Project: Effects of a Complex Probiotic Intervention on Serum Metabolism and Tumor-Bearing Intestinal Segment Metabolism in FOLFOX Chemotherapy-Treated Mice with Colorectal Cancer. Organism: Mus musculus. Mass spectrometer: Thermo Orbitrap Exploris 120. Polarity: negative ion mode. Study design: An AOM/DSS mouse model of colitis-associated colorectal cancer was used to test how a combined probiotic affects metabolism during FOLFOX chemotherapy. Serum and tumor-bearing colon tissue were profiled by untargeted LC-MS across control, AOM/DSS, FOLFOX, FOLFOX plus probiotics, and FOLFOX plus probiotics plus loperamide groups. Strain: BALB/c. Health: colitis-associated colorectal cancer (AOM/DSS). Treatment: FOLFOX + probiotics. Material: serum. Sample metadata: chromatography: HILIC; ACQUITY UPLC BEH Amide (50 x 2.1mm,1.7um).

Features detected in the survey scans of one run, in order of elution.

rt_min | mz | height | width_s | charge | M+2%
0.45 | 227.164 | 4.7e5 | 5 | - | -
0.45 | 247.081 | 3.2e5 | 5 | - | -
0.45 | 577.373 | 3.0e5 | 3 | - | -
0.46 | 769.543 | 1.9e6 | 3 | 1 | -
0.46 | 865.639 | 1.6e6 | 6 | 1 | -
0.46 | 778.481 | 1.6e6 | 2 | 1 | -
0.46 | 190.948 | 1.5e6 | 3 | - | -
0.46 | 765.510 | 1.3e6 | 3 | - | -
0.46 | 792.531 | 1.1e6 | 3 | - | -
0.46 | 789.610 | 1.1e6 | 7 | 1 | -
0.46 | 165.091 | 8.9e5 | 3 | - | -
0.46 | 155.107 | 8.4e5 | 3 | - | -
0.46 | 445.189 | 7.0e5 | 6 | - | -
0.46 | 870.676 | 4.9e5 | 6 | - | -
0.46 | 144.961 | 4.9e5 | 2 | - | -
0.46 | 903.597 | 4.6e5 | 3 | 1 | -
0.46 | 579.388 | 4.0e5 | 3 | - | -
0.46 | 76.970 | 3.9e5 | 7 | - | -
0.46 | 222.079 | 3.4e5 | 3 | - | -
0.46 | 747.562 | 3.1e5 | 6 | - | -
0.46 | 347.185 | 2.7e5 | 3 | - | -
0.47 | 284.960 | 1.4e6 | 3 | - | -
0.47 | 286.958 | 1.4e6 | 3 | - | -
0.47 | 251.128 | 1.1e6 | 3 | - | -
0.47 | 267.945 | 9.2e5 | 4 | - | -
0.47 | 269.943 | 8.6e5 | 4 | - | -
0.47 | 787.594 | 7.7e5 | 7 | 1 | -
0.47 | 180.826 | 5.6e5 | 3 | - | -
0.47 | 184.822 | 5.0e5 | 3 | - | -
0.47 | 1007.607 | 4.2e5 | 3 | - | -
0.47 | 271.976 | 4.1e5 | 5 | - | -
0.47 | 413.180 | 4.1e5 | 3 | - | -
0.47 | 233.931 | 4.1e5 | 3 | - | -
0.47 | 843.656 | 3.1e5 | 5 | - | -
0.47 | 84.620 | 2.7e5 | 5 | - | -
0.47 | 811.511 | 2.7e5 | 3 | - | -
0.47 | 1012.789 | 2.0e5 | 5 | - | -
0.49 | 840.492 | 1.8e6 | 4 | 1 | -
0.49 | 884.477 | 1.6e6 | 5 | 1 | 104
0.49 | 180.841 | 1.3e6 | 3 | - | -
0.49 | 871.688 | 1.2e6 | 7 | 1 | -
0.49 | 178.843 | 1.2e6 | 3 | - | -
0.49 | 888.508 | 1.0e6 | 5 | 1 | 107
0.49 | 912.508 | 9.8e5 | 6 | 1 | 88
0.49 | 160.842 | 9.8e5 | 3 | - | -
0.49 | 862.478 | 8.6e5 | 4 | 1 | -
0.49 | 242.048 | 8.2e5 | 4 | - | -
0.49 | 860.478 | 7.8e5 | 4 | - | -
0.49 | 182.824 | 7.7e5 | 3 | - | -
0.49 | 142.917 | 6.5e5 | 3 | - | -
0.49 | 987.641 | 5.5e5 | 3 | - | -
0.49 | 140.919 | 5.3e5 | 4 | - | -
0.49 | 194.012 | 5.3e5 | 5 | - | -
0.49 | 959.609 | 5.0e5 | 4 | - | -
0.49 | 141.091 | 5.0e5 | 4 | - | -
0.49 | 273.974 | 4.6e5 | 4 | - | -
0.49 | 197.042 | 4.2e5 | 5 | - | -
0.49 | 158.844 | 4.0e5 | 3 | - | -
0.49 | 198.798 | 4.0e5 | 3 | - | -
0.49 | 961.622 | 3.7e5 | 4 | - | -
0.49 | 375.603 | 3.4e5 | 3 | - | -
0.49 | 71.050 | 2.6e5 | 5 | - | -
0.49 | 216.077 | 2.2e5 | 7 | - | -
0.49 | 269.961 | 2.2e5 | 3 | - | -
0.50 | 243.043 | 1.2e6 | 5 | - | -
0.50 | 869.671 | 1.0e6 | 7 | - | -
0.50 | 900.632 | 8.8e5 | 5 | 1 | 27
0.50 | 920.599 | 7.8e5 | 7 | - | -
0.50 | 874.611 | 7.5e5 | 5 | - | -
0.50 | 873.592 | 6.8e5 | 11 | - | -
0.50 | 895.454 | 4.0e5 | 3 | - | -
0.50 | 256.966 | 3.3e5 | 3 | - | -
0.50 | 140.986 | 2.9e5 | 19 | - | -
0.50 | 222.764 | 2.8e5 | 5 | - | -
0.50 | 897.598 | 2.5e5 | 3 | - | -
0.50 | 197.117 | 2.0e5 | 6 | - | -
0.51 | 253.143 | 1.9e6 | 5 | - | -
0.51 | 443.142 | 9.5e5 | 3 | - | -
0.51 | 445.140 | 8.6e5 | 3 | - | -
0.51 | 363.216 | 8.2e5 | 3 | - | -
0.51 | 210.007 | 8.1e5 | 5 | - | -
0.51 | 172.957 | 5.8e5 | 7 | - | -
0.51 | 208.064 | 5.8e5 | 5 | - | -
0.51 | 924.628 | 4.5e5 | 5 | - | -
0.51 | 258.963 | 3.4e5 | 3 | - | -
0.51 | 426.212 | 3.3e5 | 3 | - | -
0.51 | 224.762 | 1.8e5 | 4 | - | -
0.52 | 820.556 | 1.6e6 | 7 | - | -
0.52 | 155.001 | 9.2e5 | 9 | - | -
0.52 | 125.035 | 6.2e5 | 3 | - | -
0.52 | 200.001 | 4.0e5 | 3 | - | -
0.52 | 926.605 | 4.0e5 | 5 | - | -
0.52 | 473.362 | 3.2e5 | 6 | - | -
0.52 | 831.589 | 3.0e5 | 3 | - | -
0.53 | 189.003 | 1.8e6 | 3 | - | -
0.53 | 217.002 | 9.4e5 | 8 | - | -
0.53 | 792.574 | 9.3e5 | 8 | 1 | -
0.53 | 901.541 | 8.5e5 | 9 | - | -
0.53 | 315.253 | 7.9e5 | 3 | - | -
0.53 | 974.599 | 7.8e5 | 3 | - | -
0.53 | 946.565 | 7.7e5 | 3 | 1 | -
0.53 | 207.050 | 7.4e5 | 3 | - | -
0.53 | 156.990 | 6.2e5 | 7 | - | -
0.53 | 161.008 | 6.0e5 | 3 | - | -
0.53 | 948.576 | 5.9e5 | 3 | - | -
0.53 | 832.604 | 3.9e5 | 3 | - | -
0.53 | 201.025 | 3.9e5 | 9 | - | -
0.53 | 169.849 | 2.8e5 | 4 | - | -
0.53 | 117.928 | 2.2e5 | 10 | - | -
0.54 | 96.064 | 1.0e6 | 4 | - | -
0.54 | 878.629 | 1.0e6 | 3 | - | -
0.54 | 880.642 | 7.9e5 | 3 | - | -
0.54 | 168.102 | 5.5e5 | 3 | - | -
0.54 | 97.040 | 4.0e5 | 15 | - | -
0.54 | 742.535 | 3.7e5 | 3 | - | -
0.54 | 227.128 | 3.5e5 | 6 | - | -
0.54 | 317.098 | 3.4e5 | 3 | - | -
0.54 | 139.076 | 2.7e5 | 5 | - | -
0.54 | 127.076 | 2.5e5 | 4 | - | -
0.54 | 79.957 | 1.6e5 | 4 | - | -
0.55 | 850.595 | 1.8e6 | 4 | 1 | -
0.55 | 906.615 | 1.7e6 | 3 | 1 | -
0.55 | 1022.592 | 1.7e6 | 3 | - | -
0.55 | 207.992 | 1.2e6 | 3 | - | -
0.55 | 154.947 | 8.6e5 | 28 | - | -
0.55 | 147.029 | 7.9e5 | 5 | - | -
0.55 | 211.071 | 7.6e5 | 3 | - | -
0.55 | 994.561 | 6.6e5 | 5 | 1 | -
0.55 | 998.591 | 6.6e5 | 4 | - | -
0.55 | 948.629 | 5.9e5 | 5 | - | -
0.55 | 180.033 | 4.4e5 | 4 | - | -
0.55 | 367.211 | 3.8e5 | 10 | - | -
0.55 | 782.474 | 2.6e5 | 3 | - | -
0.55 | 147.066 | 2.1e5 | 4 | - | -
0.55 | 98.024 | 1.5e5 | 5 | - | -
0.56 | 828.589 | 1.7e6 | 4 | 1 | -
0.56 | 248.079 | 1.5e6 | 7 | - | -
0.56 | 888.571 | 1.5e6 | 3 | 1 | -
0.56 | 882.615 | 8.6e5 | 4 | 1 | -
0.56 | 98.955 | 8.4e5 | 3 | - | -
0.56 | 327.107 | 6.3e5 | 3 | - | -
0.56 | 293.087 | 5.7e5 | 3 | - | -
0.56 | 114.019 | 5.3e5 | 3 | - | -
0.56 | 365.180 | 5.1e5 | 3 | - | -
0.56 | 954.612 | 4.7e5 | 3 | - | -
0.56 | 552.271 | 4.2e5 | 4 | - | -
0.57 | 862.557 | 1.4e6 | 3 | 1 | -
0.57 | 345.205 | 1.3e6 | 4 | 1 | -
0.57 | 916.575 | 1.0e6 | 4 | - | -
0.57 | 952.587 | 9.4e5 | 2 | - | -
0.57 | 788.557 | 8.7e5 | 3 | 1 | -
0.57 | 85.836 | 7.5e5 | 3 | - | -
0.57 | 236.104 | 6.7e5 | 9 | - | -
0.57 | 798.540 | 5.6e5 | 3 | - | -
0.57 | 89.175 | 5.2e5 | 3 | - | -
0.57 | 159.064 | 4.8e5 | 8 | - | -
0.57 | 555.345 | 4.6e5 | 4 | - | -
0.57 | 956.624 | 3.0e5 | 3 | - | -
0.57 | 89.286 | 2.8e5 | 3 | - | -
0.57 | 465.356 | 2.2e5 | 6 | - | -
0.59 | 86.172 | 1.7e6 | 4 | - | -
0.59 | 353.232 | 1.4e6 | 3 | - | -
0.59 | 810.505 | 1.4e6 | 3 | 1 | -
0.59 | 924.558 | 1.3e6 | 3 | - | -
0.59 | 96.287 | 1.1e6 | 3 | - | -
0.59 | 209.031 | 9.5e5 | 3 | - | -
0.59 | 83.505 | 8.3e5 | 3 | - | -
0.59 | 928.588 | 8.2e5 | 3 | 1 | -
0.59 | 577.481 | 6.9e5 | 5 | 1 | -
0.59 | 851.555 | 4.8e5 | 4 | - | -
0.59 | 926.568 | 4.8e5 | 4 | - | -
0.59 | 336.147 | 4.7e5 | 3 | - | -
0.59 | 166.025 | 4.1e5 | 3 | - | -
0.59 | 265.107 | 3.8e5 | 4 | - | -
0.59 | 86.508 | 3.3e5 | 5 | - | -
0.59 | 124.015 | 2.8e5 | 3 | - | -
0.59 | 579.496 | 2.7e5 | 4 | - | -
0.60 | 838.557 | 1.5e6 | 3 | 1 | -
0.60 | 732.494 | 1.4e6 | 3 | 1 | -
0.60 | 720.494 | 1.4e6 | 4 | 1 | -
0.60 | 744.494 | 1.3e6 | 3 | 1 | -
0.60 | 858.621 | 1.0e6 | 5 | 1 | -
0.60 | 80.391 | 9.1e5 | 3 | - | -
0.60 | 83.170 | 8.7e5 | 3 | - | -
0.60 | 86.284 | 6.6e5 | 3 | - | -
0.60 | 827.592 | 5.7e5 | 4 | - | -
0.60 | 575.465 | 5.6e5 | 5 | - | -
0.60 | 83.281 | 4.6e5 | 4 | - | -
0.60 | 901.558 | 4.3e5 | 4 | - | -
0.60 | 173.117 | 3.4e5 | 9 | - | -
0.60 | 531.345 | 3.2e5 | 3 | - | -
0.60 | 86.396 | 3.1e5 | 4 | - | -
0.60 | 281.237 | 3.0e5 | 3 | - | -
0.61 | 529.329 | 1.3e6 | 4 | - | -
0.61 | 301.103 | 1.2e6 | 3 | - | -
0.61 | 93.621 | 9.5e5 | 3 | - | -
0.61 | 194.048 | 8.0e5 | 6 | - | -
0.61 | 770.564 | 6.1e5 | 5 | - | -
0.61 | 734.509 | 6.1e5 | 4 | - | -
0.61 | 87.838 | 5.6e5 | 4 | - | -
